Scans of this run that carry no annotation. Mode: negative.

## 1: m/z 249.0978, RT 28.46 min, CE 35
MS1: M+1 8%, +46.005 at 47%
peak 88.953 401
peak 131.950 235
peak 148.073 307
peak 164.981 304
peak 167.042 263
peak 187.017 233
peak 202.984 575
peak 205.059 1000
peak 221.017 438
peak 230.992 213

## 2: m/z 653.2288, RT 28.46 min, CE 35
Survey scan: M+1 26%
peak 299.231 172
peak 353.220 1000
peak 359.023 278
peak 415.229 75
peak 477.211 82
peak 483.270 66
peak 491.821 73
peak 567.016 137
peak 609.306 167
peak 635.675 99

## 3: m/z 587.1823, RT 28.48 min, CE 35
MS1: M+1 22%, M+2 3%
peak 248.950 47
peak 292.290 40
peak 483.314 67
peak 501.364 28
peak 525.102 36
peak 539.272 20
peak 541.444 28
peak 543.199 1000

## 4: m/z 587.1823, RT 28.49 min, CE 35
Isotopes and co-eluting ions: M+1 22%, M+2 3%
peak 250.145 32
peak 268.271 32
peak 293.996 32
peak 415.357 36
peak 449.821 33
peak 484.085 105
peak 502.298 69
peak 508.240 37
peak 543.333 444
peak 544.304 1000

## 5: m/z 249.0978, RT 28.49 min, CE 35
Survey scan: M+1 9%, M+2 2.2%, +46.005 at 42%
peak 165.062 130
peak 167.199 864
peak 185.086 188
peak 187.109 142
peak 203.078 993
peak 205.123 372
peak 229.188 338
peak 231.113 1000
peak 235.186 551

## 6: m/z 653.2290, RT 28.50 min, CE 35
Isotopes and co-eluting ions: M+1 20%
peak 221.093 100
peak 248.989 196
peak 353.350 1000
peak 359.154 156
peak 519.407 90
peak 535.033 230
peak 567.396 417
peak 589.376 87
peak 609.270 140
peak 635.253 146

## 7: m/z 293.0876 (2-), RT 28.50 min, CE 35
peak 139.027 241
peak 145.115 175
peak 192.125 232
peak 205.351 293
peak 220.780 179
peak 231.101 217
peak 233.098 162
peak 248.979 1000
peak 251.114 160
peak 275.179 642

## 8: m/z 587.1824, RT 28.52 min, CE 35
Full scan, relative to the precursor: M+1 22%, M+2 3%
peak 207.109 50
peak 248.994 239
peak 292.169 68
peak 292.876 316
peak 483.303 122
peak 501.203 41
peak 543.213 1000
peak 551.117 34
peak 569.271 24

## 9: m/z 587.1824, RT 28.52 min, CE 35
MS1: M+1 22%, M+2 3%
peak 248.996 136
peak 292.301 40
peak 292.916 120
peak 293.894 39
peak 480.020 36
peak 483.392 107
peak 484.415 41
peak 543.158 1000
peak 544.200 605
peak 569.236 37

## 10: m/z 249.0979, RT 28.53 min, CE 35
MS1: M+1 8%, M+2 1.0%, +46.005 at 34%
peak 137.015 308
peak 159.178 324
peak 165.175 229
peak 177.171 309
peak 188.957 663
peak 204.923 224
peak 215.225 273
peak 221.060 1000
peak 233.867 150

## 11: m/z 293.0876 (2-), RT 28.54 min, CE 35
peak 120.971 159
peak 161.044 276
peak 168.940 136
peak 170.543 139
peak 171.177 174
peak 176.931 287
peak 221.182 662
peak 233.105 527
peak 249.171 266
peak 275.220 1000

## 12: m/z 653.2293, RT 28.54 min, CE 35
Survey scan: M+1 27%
peak 353.323 1000
peak 361.420 210
peak 529.356 310
peak 563.201 246
peak 567.425 625
peak 591.405 315
peak 609.578 771
peak 622.581 301
peak 634.661 388
peak 635.316 643

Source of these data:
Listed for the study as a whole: Petroselinum crispum, blank sample
Acquired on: LTQ-FT (Thermo Fisher Scientific)
Run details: tissue: shoot; treatment: cultivation shelf grown, 15N labeled; organism: Petroselinum crispum
Data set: LC-MS analysis of parsley
Repository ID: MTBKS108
